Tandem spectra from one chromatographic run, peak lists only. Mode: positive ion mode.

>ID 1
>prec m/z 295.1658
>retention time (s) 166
|No.|m/e|intensity|
|---:|---:|---:|
|1|175.0390|9999|
|2|207.0652|9716|
|3|147.0432|5986|
|4|119.0497|2494|
|5|91.0555|889|
|6|208.0720|836|
|7|179.0699|804|
|8|164.0480|657|
|9|176.0457|612|
|10|132.0224|447|
|11|180.0664|389|

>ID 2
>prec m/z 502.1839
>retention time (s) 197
|No.|m/e|intensity|
|---:|---:|---:|
|1|219.0290|9999|
|2|191.0338|8857|
|3|236.0558|7089|
|4|311.0927|6161|
|5|339.0875|3186|
|6|356.1114|2412|
|7|237.0579|1545|
|8|220.0320|1456|
|9|192.0382|1255|
|10|177.0166|992|
|11|312.0950|988|
|12|340.0913|932|
|13|147.0462|915|
|14|357.1155|839|
|15|500.1447|823|
|16|338.1030|569|
|17|202.1101|540|
|18|485.1920|347|

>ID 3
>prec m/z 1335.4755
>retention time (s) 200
|No.|m/e|intensity|
|---:|---:|---:|
|1|136.0753|9999|
|2|737.2322|7729|
|3|922.3161|4824|
|4|133.0612|3354|
|5|216.0990|3322|
|6|605.1818|3227|
|7|213.0857|2744|
|8|1329.4728|2700|
|9|720.2078|2693|
|10|738.2366|2678|
|11|101.0712|2654|
|12|923.3191|2246|
|13|186.0871|2060|
|14|1330.1333|1971|
|15|376.1488|1943|
|16|680.2148|1870|
|17|257.1263|1854|
|18|240.0979|1843|

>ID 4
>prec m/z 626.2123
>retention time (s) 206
|No.|m/e|intensity|
|---:|---:|---:|
|1|623.0316|9999|
|2|624.0344|2881|
|3|301.1185|1352|
|4|479.1630|1229|
|5|231.0438|1123|
|6|541.0116|1114|
|7|317.1376|713|
|8|622.0289|685|
|9|608.2023|673|
|10|315.0881|662|
|11|376.1351|589|
|12|559.0172|564|
|13|146.0617|514|
|14|177.0324|510|
|15|277.1217|497|
|16|203.0495|473|
|17|179.0350|458|
|18|478.9969|403|

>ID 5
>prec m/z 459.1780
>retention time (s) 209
|No.|m/e|intensity|
|---:|---:|---:|
|1|459.1840|9999|
|2|415.1943|7314|
|3|191.0335|3110|
|4|219.0284|2186|
|5|147.0437|2104|
|6|373.1834|1875|
|7|416.1966|1435|
|8|311.0921|1429|
|9|236.0556|1169|
|10|339.0875|826|
|11|211.1314|717|
|12|441.1763|716|
|13|397.1829|714|
|14|192.0366|530|
|15|374.1877|412|
|16|356.1092|334|
|17|220.0332|322|
|18|312.0920|321|

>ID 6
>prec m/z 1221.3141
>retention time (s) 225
|No.|m/e|intensity|
|---:|---:|---:|
|1|303.0502|9999|
|2|465.1037|1554|
|3|304.0534|1493|
|4|466.1060|363|
|5|611.1619|247|
|6|305.0560|247|
|7|147.0658|200|
|8|129.0552|180|

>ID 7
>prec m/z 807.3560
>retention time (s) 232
|No.|m/e|intensity|
|---:|---:|---:|
|1|807.3552|9999|
|2|775.3311|5746|
|3|776.3331|4199|
|4|485.2028|3828|
|5|167.1174|2192|
|6|369.1443|2146|
|7|453.1784|1904|
|8|618.2547|1839|
|9|574.2697|1727|
|10|250.1537|1662|
|11|758.3020|1570|
|12|650.2771|1402|
|13|468.1795|1389|
|14|731.3485|1374|
|15|757.3190|1351|
|16|294.1459|1254|
|17|606.2913|1226|
|18|204.0652|1114|

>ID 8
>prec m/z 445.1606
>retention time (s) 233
|No.|m/e|intensity|
|---:|---:|---:|
|1|179.0336|9999|
|2|430.3322|5371|
|3|299.0906|5117|
|4|273.2198|1451|
|5|255.2092|882|
|6|431.3348|803|
|7|180.0369|590|
|8|161.1313|514|
|9|300.0942|464|
|10|197.0447|381|
|11|237.0583|375|
|12|442.1897|299|
|13|137.0264|251|
|14|128.0687|242|
|15|274.2283|227|
|16|117.0697|220|
|17|147.0439|213|
|18|115.0522|211|

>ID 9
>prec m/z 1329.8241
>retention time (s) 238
|No.|m/e|intensity|
|---:|---:|---:|
|1|1270.6088|9999|
|2|1271.6101|6440|
|3|1268.5826|2763|
|4|1272.6166|2512|
|5|1269.6100|1586|
|6|1300.6210|1506|
|7|285.0750|1302|
|8|1273.6096|1248|
|9|1301.6151|1208|
|10|1210.5746|1188|
|11|457.1137|1074|
|12|1211.5708|935|
|13|1288.6338|756|
|14|273.0769|736|
|15|646.7938|701|
|16|1240.5991|552|
|17|891.3140|537|
|18|815.4589|527|

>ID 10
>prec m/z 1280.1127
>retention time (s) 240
|No.|m/e|intensity|
|---:|---:|---:|
|1|1270.6078|9999|
|2|1271.6102|6635|
|3|1272.6135|2768|
|4|1210.5878|2269|
|5|1211.5883|1332|
|6|1273.6168|906|
|7|1212.5950|568|
|8|1090.5442|367|
|9|1030.5220|339|
|10|1048.5284|267|
|11|1274.6193|254|
|12|1031.5238|229|
|13|1091.5471|228|
|14|1275.6238|195|
|15|652.4086|194|
|16|1213.5981|167|
|17|163.0597|167|
|18|1049.5371|161|

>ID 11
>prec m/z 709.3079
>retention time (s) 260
|No.|m/e|intensity|
|---:|---:|---:|
|1|520.2079|9999|
|2|552.2347|3986|
|3|521.2119|3484|
|4|271.2059|1750|
|5|367.1306|1470|
|6|553.2374|1316|
|7|355.1289|901|
|8|522.2188|513|
|9|627.2418|441|
|10|474.1691|425|
|11|492.2099|416|
|12|166.0882|396|
|13|488.1826|394|
|14|272.2104|358|
|15|368.1372|348|
|16|489.1790|332|
|17|325.1195|301|
|18|628.2508|301|

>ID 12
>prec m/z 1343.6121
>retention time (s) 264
|No.|m/e|intensity|
|---:|---:|---:|
|1|417.3370|9999|
|2|415.3207|7983|
|3|413.3055|5297|
|4|273.2209|2988|
|5|416.3247|2401|
|6|418.3406|2291|
|7|579.3901|2217|
|8|414.3084|1645|
|9|399.3246|1637|
|10|295.1021|1534|
|11|577.3721|1461|
|12|575.3571|1141|
|13|163.0596|975|
|14|580.3917|925|
|15|711.4301|883|
|16|549.3805|818|
|17|325.1129|709|
|18|576.3628|530|

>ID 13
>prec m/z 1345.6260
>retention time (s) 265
|No.|m/e|intensity|
|---:|---:|---:|
|1|415.3212|9999|
|2|416.3245|2856|
|3|577.3740|1432|
|4|417.3325|807|
|5|295.1028|640|
|6|578.3774|597|
|7|163.0602|372|
|8|325.1129|357|
|9|579.3852|234|
|10|1033.5223|224|
|11|739.4250|216|
|12|401.3413|212|
|13|273.2219|186|
|14|145.0495|180|
|15|901.4810|169|
|16|419.3504|156|
|17|709.4128|152|
|18|413.3067|148|

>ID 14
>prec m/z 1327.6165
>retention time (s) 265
|No.|m/e|intensity|
|---:|---:|---:|
|1|415.3211|9999|
|2|417.3358|5014|
|3|416.3246|2871|
|4|579.3893|1719|
|5|577.3728|1676|
|6|295.1029|1257|
|7|418.3397|1246|
|8|163.0599|1149|
|9|325.1132|899|
|10|145.0494|741|
|11|399.3264|723|
|12|397.3098|696|
|13|709.4147|649|
|14|578.3797|626|
|15|580.3922|588|
|16|181.1220|534|
|17|133.0486|419|
|18|259.0807|371|

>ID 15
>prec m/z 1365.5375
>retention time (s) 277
|No.|m/e|intensity|
|---:|---:|---:|
|1|1365.5354|9999|
|2|163.0403|3020|
|3|240.0976|2263|
|4|417.3371|2134|
|5|413.3418|2120|
|6|419.3518|2033|
|7|279.0986|1612|
|8|136.0740|1534|
|9|325.1138|1499|
|10|145.0492|1413|
|11|435.2174|1157|
|12|1193.4810|1149|
|13|415.3186|1135|
|14|418.3423|1135|
|15|701.1578|1028|
|16|518.1882|1014|
|17|261.1248|992|
|18|389.2226|970|

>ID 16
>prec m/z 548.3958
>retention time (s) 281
|No.|m/e|intensity|
|---:|---:|---:|
|1|548.3968|9999|
|2|184.0737|1576|
|3|255.2103|1429|
|4|530.3809|964|
|5|405.2623|826|
|6|161.1352|780|
|7|414.3358|561|
|8|545.3051|519|
|9|256.2165|419|
|10|287.0344|415|
|11|107.0861|411|
|12|457.2025|323|

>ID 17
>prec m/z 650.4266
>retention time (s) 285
|No.|m/e|intensity|
|---:|---:|---:|
|1|576.3901|9999|
|2|577.3914|4785|
|3|255.2117|4609|
|4|650.4307|3576|
|5|435.2750|3269|
|6|588.3508|1960|
|7|547.3614|1691|
|8|149.0938|1528|
|9|632.4183|1390|
|10|548.3704|1265|
|11|436.2752|1102|
|12|647.2366|1095|
|13|648.2407|1064|
|14|558.3794|951|
|15|192.1021|864|
|16|161.1332|739|
|17|633.4178|701|
|18|273.2216|689|

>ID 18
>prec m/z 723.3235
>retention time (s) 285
|No.|m/e|intensity|
|---:|---:|---:|
|1|534.2236|9999|
|2|566.2498|6327|
|3|535.2271|3059|
|4|567.2527|2356|
|5|166.0868|1581|
|6|381.1476|1172|
|7|488.1823|1063|
|8|627.2507|879|
|9|628.2480|745|
|10|369.1449|673|
|11|353.1139|625|
|12|325.1194|526|
|13|536.2353|518|
|14|506.1886|510|
|15|506.2216|494|
|16|462.1709|425|
|17|341.1132|422|
|18|475.1686|401|

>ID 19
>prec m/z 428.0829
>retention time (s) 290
|No.|m/e|intensity|
|---:|---:|---:|
|1|273.0767|9999|
|2|153.0190|9823|
|3|347.0437|6240|
|4|147.0435|4990|
|5|329.0343|4287|
|6|365.0564|3720|
|7|274.0807|2126|
|8|305.0316|1803|
|9|154.0238|1634|
|10|243.0215|1526|
|11|119.0490|1438|
|12|303.0549|1114|
|13|331.0418|1107|
|14|311.0239|1074|
|15|323.0503|891|
|16|348.0479|810|
|17|366.0580|743|
|18|330.0341|723|

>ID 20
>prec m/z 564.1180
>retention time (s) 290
|No.|m/e|intensity|
|---:|---:|---:|
|1|273.0761|9999|
|2|347.0443|5610|
|3|153.0182|3650|
|4|274.0795|2954|
|5|365.0529|2425|
|6|147.0444|2356|
|7|329.0338|2070|
|8|366.0601|837|
|9|330.0326|788|
|10|311.0233|739|
|11|305.0345|713|
|12|295.0594|710|
|13|323.0420|664|
|14|559.0930|496|
|15|149.0715|447|
|16|287.0266|447|
|17|348.0535|430|
|18|303.0537|395|

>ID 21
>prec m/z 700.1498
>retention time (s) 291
|No.|m/e|intensity|
|---:|---:|---:|
|1|273.0757|9999|
|2|347.0437|2715|
|3|274.0792|2400|
|4|365.0546|1980|
|5|153.0182|1782|
|6|329.0323|1310|
|7|147.0436|1236|
|8|601.0994|1102|
|9|348.0488|903|
|10|583.0911|903|
|11|602.1071|607|
|12|541.0838|507|
|13|559.0909|503|
|14|366.0556|465|
|15|311.0196|451|
|16|475.0756|315|
|17|560.0903|294|
|18|330.0356|278|

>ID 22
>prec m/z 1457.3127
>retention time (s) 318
|No.|m/e|intensity|
|---:|---:|---:|
|1|1457.3099|9999|
|2|116.0709|1077|
|3|1418.9596|1048|
|4|1419.2930|1034|
|5|1418.6241|920|
|6|1419.6183|908|
|7|229.1569|824|
|8|86.0974|739|
|9|1451.3079|640|
|10|1451.6320|594|
|11|187.1445|567|
|12|143.1171|524|
|13|1451.9716|494|
|14|1420.2900|485|
|15|272.1617|466|
|16|1450.9706|437|
|17|1419.9540|435|
|18|1381.6082|395|

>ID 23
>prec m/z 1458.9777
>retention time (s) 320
|No.|m/e|intensity|
|---:|---:|---:|
|1|1457.3092|9999|
|2|1456.9799|6879|
|3|1456.6451|3886|
|4|116.0714|1786|
|5|86.0972|1219|
|6|1418.9503|1164|
|7|229.1545|1110|
|8|1419.6190|1052|
|9|1419.2852|1032|
|10|1419.9623|977|
|11|1458.9976|929|
|12|1451.9713|699|
|13|1451.2985|646|
|14|1418.6260|612|
|15|1381.2651|598|
|16|143.1177|582|
|17|215.1415|568|
|18|272.1586|565|

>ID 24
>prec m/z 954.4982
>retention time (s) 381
|No.|m/e|intensity|
|---:|---:|---:|
|1|335.2577|9999|
|2|792.4471|3115|
|3|954.4982|1981|
|4|703.3965|1908|
|5|336.2627|1828|
|6|793.4520|1631|
|7|476.2752|1444|
|8|704.3931|841|
|9|900.4724|643|
|10|333.2414|615|
|11|325.1622|542|
|12|671.4276|536|
|13|242.1239|496|
|14|794.4467|480|
|15|184.0752|474|

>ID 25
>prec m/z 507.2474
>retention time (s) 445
|No.|m/e|intensity|
|---:|---:|---:|
|1|507.2462|9999|
|2|170.9792|5683|
|3|124.9376|1567|
|4|461.2040|1216|
|5|227.0065|1180|
|6|462.2021|756|
|7|325.2115|433|
|8|171.9875|414|

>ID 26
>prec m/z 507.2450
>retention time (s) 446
|No.|m/e|intensity|
|---:|---:|---:|
|1|507.2473|9999|
|2|170.9799|5678|
|3|124.9382|1745|
|4|461.2027|1420|
|5|227.0045|1023|
|6|433.2065|632|
|7|188.9904|508|

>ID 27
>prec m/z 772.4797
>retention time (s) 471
|No.|m/e|intensity|
|---:|---:|---:|
|1|306.2788|9999|
|2|307.2818|2446|
|3|277.1824|1185|
|4|769.4781|653|
|5|351.2157|612|
|6|770.4975|527|
|7|308.2805|342|

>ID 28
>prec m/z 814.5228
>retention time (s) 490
|No.|m/e|intensity|
|---:|---:|---:|
|1|184.0725|9999|
|2|814.5228|2116|
|3|519.2612|1550|
|4|185.0755|479|

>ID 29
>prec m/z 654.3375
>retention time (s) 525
|No.|m/e|intensity|
|---:|---:|---:|
|1|581.2444|9999|
|2|637.3047|7934|
|3|582.2474|4858|
|4|638.3093|3215|
|5|525.1777|2353|
|6|393.0863|1982|
|7|337.0253|1217|
|8|526.1821|726|
|9|583.2526|610|
|10|639.3060|423|
|11|394.0999|262|
|12|449.1506|245|

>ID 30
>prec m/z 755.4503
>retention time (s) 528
|No.|m/e|intensity|
|---:|---:|---:|
|1|277.1797|9999|
|2|611.4292|7397|
|3|612.4341|5468|
|4|137.0606|4135|
|5|184.0719|3969|
|6|249.1848|2734|
|7|278.1824|2693|
|8|613.4484|1872|
|9|351.2196|1369|
|10|335.2626|920|
|11|241.1552|748|
|12|250.1896|708|
|13|147.1151|649|
|14|296.1939|642|
|15|629.4385|576|
|16|111.0439|543|
|17|159.1207|543|
|18|295.1945|503|

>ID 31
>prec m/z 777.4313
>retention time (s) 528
|No.|m/e|intensity|
|---:|---:|---:|
|1|651.4222|9999|
|2|777.4305|5849|
|3|652.4282|3257|
|4|184.0734|1327|
|5|669.4356|839|
|6|653.4313|641|
|7|317.1742|537|

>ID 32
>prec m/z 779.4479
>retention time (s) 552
|No.|m/e|intensity|
|---:|---:|---:|
|1|653.4379|9999|
|2|779.4450|9638|
|3|654.4439|5859|
|4|184.0731|3476|
|5|655.4475|1562|
|6|277.1789|1268|
|7|589.4516|938|
|8|671.4474|871|
|9|317.1718|716|
|10|373.2011|652|
|11|148.9966|555|
|12|672.4551|544|
|13|635.4876|514|
|14|137.0589|466|
|15|590.4433|449|
|16|499.2036|438|
|17|351.2184|372|
|18|485.2688|303|

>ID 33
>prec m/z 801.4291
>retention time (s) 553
|No.|m/e|intensity|
|---:|---:|---:|
|1|801.4302|9999|
|2|521.1927|1521|
|3|357.1666|758|
|4|339.1555|638|
|5|657.4660|627|
|6|522.1927|617|
|7|675.4233|617|
|8|799.4689|567|
|9|783.4213|517|
|10|743.4630|477|
|11|184.0723|467|
|12|676.4136|437|
|13|798.4855|387|

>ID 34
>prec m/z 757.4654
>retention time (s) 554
|No.|m/e|intensity|
|---:|---:|---:|
|1|277.1799|9999|
|2|613.4471|9418|
|3|614.4499|5312|
|4|137.0595|2739|
|5|249.1855|2130|
|6|278.1839|2114|
|7|231.1742|1581|
|8|337.2748|1570|
|9|351.2153|1066|
|10|615.4573|801|
|11|184.0730|728|
|12|631.4626|593|
|13|295.1904|507|
|14|111.0454|497|
|15|250.1856|493|
|16|632.4587|434|
|17|183.0400|424|
|18|203.1797|400|

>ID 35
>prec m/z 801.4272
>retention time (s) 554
|No.|m/e|intensity|
|---:|---:|---:|
|1|801.4295|9999|
|2|170.9793|947|
|3|521.1910|843|
|4|676.4279|606|
|5|339.1565|570|
|6|675.4208|561|
|7|357.1650|535|
|8|783.4185|481|
|9|522.1906|428|
|10|475.1467|425|
|11|184.0732|362|

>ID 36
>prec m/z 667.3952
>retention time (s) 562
|No.|m/e|intensity|
|---:|---:|---:|
|1|541.3857|9999|
|2|667.3958|6552|
|3|542.3881|4536|
|4|148.9970|3896|
|5|543.3869|996|
|6|559.4037|951|
|7|519.4080|818|
|8|387.1569|804|
|9|467.2594|636|
|10|311.2931|404|
|11|560.4145|389|
|12|665.5022|389|

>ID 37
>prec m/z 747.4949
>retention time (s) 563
|No.|m/e|intensity|
|---:|---:|---:|
|1|148.9980|9999|
|2|621.4857|6518|
|3|747.4992|6161|
|4|622.4893|2954|
|5|689.3781|2298|
|6|599.5040|2280|
|7|467.2586|1815|
|8|745.4708|1636|
|9|600.5060|1629|
|10|744.4601|1332|
|11|619.4573|698|
|12|690.3789|615|
|13|263.2404|549|
|14|618.4603|549|
|15|623.4969|471|

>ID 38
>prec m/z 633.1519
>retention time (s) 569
|No.|m/e|intensity|
|---:|---:|---:|
|1|633.1528|9999|
|2|357.0712|623|
|3|361.0276|570|
|4|225.0515|511|

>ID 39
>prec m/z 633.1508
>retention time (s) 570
|No.|m/e|intensity|
|---:|---:|---:|
|1|633.1492|9999|
|2|357.0675|685|
|3|299.0612|399|
|4|287.0070|320|
|5|225.0509|274|
|6|355.0679|269|
|7|224.0667|246|
|8|301.0645|242|
|9|286.0153|217|
|10|285.0085|199|
|11|223.0609|197|
|12|281.0513|182|
|13|300.0604|174|
|14|356.0680|168|

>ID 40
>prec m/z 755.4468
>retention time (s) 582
|No.|m/e|intensity|
|---:|---:|---:|
|1|629.4391|9999|
|2|755.4457|8149|
|3|630.4430|5258|
|4|184.0739|1503|
|5|148.9983|1144|
|6|631.4430|868|
|7|647.4477|717|
|8|335.1815|710|
|9|753.5323|622|
|10|573.4838|541|
|11|256.8168|490|

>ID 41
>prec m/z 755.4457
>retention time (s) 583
|No.|m/e|intensity|
|---:|---:|---:|
|1|629.4393|9999|
|2|755.4471|7416|
|3|630.4416|4946|
|4|184.0751|1483|
|5|631.4415|1129|
|6|335.1877|814|
|7|148.9977|698|
|8|317.1742|473|
|9|415.2233|424|
|10|499.2077|376|
|11|647.4551|367|
|12|137.0597|315|
|13|373.1958|315|
|14|611.4291|302|
|15|242.8490|296|
|16|737.4446|257|
|17|613.4568|251|

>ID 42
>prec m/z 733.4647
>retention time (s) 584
|No.|m/e|intensity|
|---:|---:|---:|
|1|589.4471|9999|
|2|277.1799|9682|
|3|590.4477|5322|
|4|137.0591|3156|
|5|249.1841|2230|
|6|278.1838|1741|
|7|313.2724|1409|
|8|607.4578|1034|
|9|231.1737|1016|
|10|608.4618|891|
|11|595.4756|864|
|12|184.0733|715|
|13|351.2158|609|
|14|591.4559|536|
|15|250.1903|531|
|16|604.5352|517|
|17|95.0854|462|
|18|295.1873|453|

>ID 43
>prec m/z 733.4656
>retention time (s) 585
|No.|m/e|intensity|
|---:|---:|---:|
|1|277.1809|9999|
|2|589.4436|7743|
|3|590.4516|3708|
|4|137.0591|2505|
|5|249.1867|2173|
|6|278.1856|1683|
|7|184.0723|1500|
|8|231.1744|1286|
|9|351.2160|1111|
|10|313.2729|1100|
|11|591.4548|756|
|12|295.1940|702|
|13|607.4579|702|
|14|111.0465|527|
|15|250.1881|527|
|16|179.1073|462|
|17|165.0879|443|
|18|232.1734|393|

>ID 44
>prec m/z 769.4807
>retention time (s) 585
|No.|m/e|intensity|
|---:|---:|---:|
|1|769.4809|9999|
|2|489.2354|1395|
|3|325.2102|1383|
|4|467.2526|1147|
|5|184.0754|1048|
|6|491.2632|771|
|7|195.0034|671|
|8|492.2623|477|

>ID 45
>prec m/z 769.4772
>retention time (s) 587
|No.|m/e|intensity|
|---:|---:|---:|
|1|769.4753|9999|
|2|325.2132|1756|
|3|489.2348|1618|
|4|467.2500|1079|
|5|767.4459|588|
|6|170.9794|560|
|7|292.9998|525|

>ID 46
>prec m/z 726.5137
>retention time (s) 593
|No.|m/e|intensity|
|---:|---:|---:|
|1|599.5040|9999|
|2|600.5074|4267|
|3|337.2721|2160|
|4|263.2377|1157|
|5|601.5146|1104|
|6|148.9979|939|
|7|183.0413|870|
|8|95.0872|860|
|9|723.4883|738|
|10|147.1145|679|
|11|597.4746|632|
|12|603.5295|584|
|13|184.0738|552|
|14|121.0996|504|
|15|81.0711|472|
|16|119.0857|462|
|17|724.5007|456|
|18|189.1628|451|

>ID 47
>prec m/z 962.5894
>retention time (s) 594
|No.|m/e|intensity|
|---:|---:|---:|
|1|962.5894|9999|
|2|736.5388|3092|
|3|737.5429|1637|
|4|681.3353|1372|
|5|683.3556|1023|

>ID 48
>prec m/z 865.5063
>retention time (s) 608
|No.|m/e|intensity|
|---:|---:|---:|
|1|797.5167|9999|
|2|798.5196|5771|
|3|519.2901|1226|
|4|799.5242|1182|
|5|520.3001|666|
|6|559.2822|591|
|7|226.9501|585|
|8|744.4814|516|
|9|346.7884|478|

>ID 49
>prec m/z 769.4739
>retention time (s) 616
|No.|m/e|intensity|
|---:|---:|---:|
|1|769.4741|9999|
|2|277.1799|1877|
|3|467.2503|1495|
|4|613.4473|983|
|5|325.2104|965|
|6|195.0019|900|
|7|489.2344|895|
|8|614.4528|865|
|9|468.2522|777|
|10|645.4727|624|
|11|643.4644|589|
|12|767.4568|565|
|13|170.9814|541|
|14|184.0741|536|
|15|644.4500|524|

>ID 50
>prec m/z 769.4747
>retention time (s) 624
|No.|m/e|intensity|
|---:|---:|---:|
|1|769.4761|9999|
|2|325.2126|1299|
|3|467.2502|1048|
|4|195.0040|982|
|5|489.2355|850|
|6|767.4617|540|
|7|254.8246|534|

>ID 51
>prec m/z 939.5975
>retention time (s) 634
|No.|m/e|intensity|
|---:|---:|---:|
|1|939.6028|9999|
|2|769.4768|1027|
|3|770.4902|618|
|4|683.3668|437|
|5|743.4545|326|

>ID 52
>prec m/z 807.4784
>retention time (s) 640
|No.|m/e|intensity|
|---:|---:|---:|
|1|681.4711|9999|
|2|807.4781|9301|
|3|682.4784|5717|
|4|683.4789|1344|
|5|743.4600|1133|
|6|699.4720|763|
|7|700.4838|748|
|8|148.9956|690|
|9|745.4803|647|
|10|527.2396|552|

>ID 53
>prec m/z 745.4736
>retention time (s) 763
|No.|m/e|intensity|
|---:|---:|---:|
|1|745.4739|9999|
|2|467.2560|1227|
|3|743.4531|1109|
|4|301.2077|1041|
|5|170.9773|882|
|6|489.2419|870|
|7|443.2498|761|
|8|465.2343|672|
|9|325.2082|514|
|10|226.9551|461|
|11|148.9956|445|
|12|302.2187|401|
|13|620.4738|401|
|14|621.4704|393|
|15|490.2380|373|
|16|237.9786|364|
|17|619.4673|356|
|18|622.4866|340|

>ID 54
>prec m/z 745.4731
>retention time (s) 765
|No.|m/e|intensity|
|---:|---:|---:|
|1|745.4739|9999|
|2|467.2525|2076|
|3|301.2097|1620|
|4|489.2335|1531|
|5|148.9966|1394|
|6|325.2076|835|
|7|465.2361|682|
|8|743.4548|669|
|9|468.2522|507|
|10|490.2329|494|
|11|302.2152|401|
|12|170.9804|384|
|13|742.4889|354|
|14|317.8744|324|
|15|621.4927|324|

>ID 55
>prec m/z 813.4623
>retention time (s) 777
|No.|m/e|intensity|
|---:|---:|---:|
|1|745.4763|9999|
|2|746.4802|5859|
|3|747.4832|1056|
|4|465.2316|794|
|5|325.2101|542|
|6|436.9539|528|
|7|443.2544|494|
|8|467.2549|484|
|9|301.2126|446|
|10|489.2354|431|
|11|226.9530|368|

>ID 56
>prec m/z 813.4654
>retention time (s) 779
|No.|m/e|intensity|
|---:|---:|---:|
|1|745.4738|9999|
|2|746.4810|5986|
|3|747.4803|1742|
|4|226.9519|519|
|5|301.2111|514|
|6|467.2542|473|
|7|325.2124|416|
|8|489.2276|411|

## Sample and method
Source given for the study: food metagenome
Instrument: maXis
Preparation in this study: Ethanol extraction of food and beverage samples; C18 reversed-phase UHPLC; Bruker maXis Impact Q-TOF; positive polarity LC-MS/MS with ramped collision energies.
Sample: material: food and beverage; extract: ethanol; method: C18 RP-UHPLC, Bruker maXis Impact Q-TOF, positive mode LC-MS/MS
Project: Global Foodomics dataset 3500
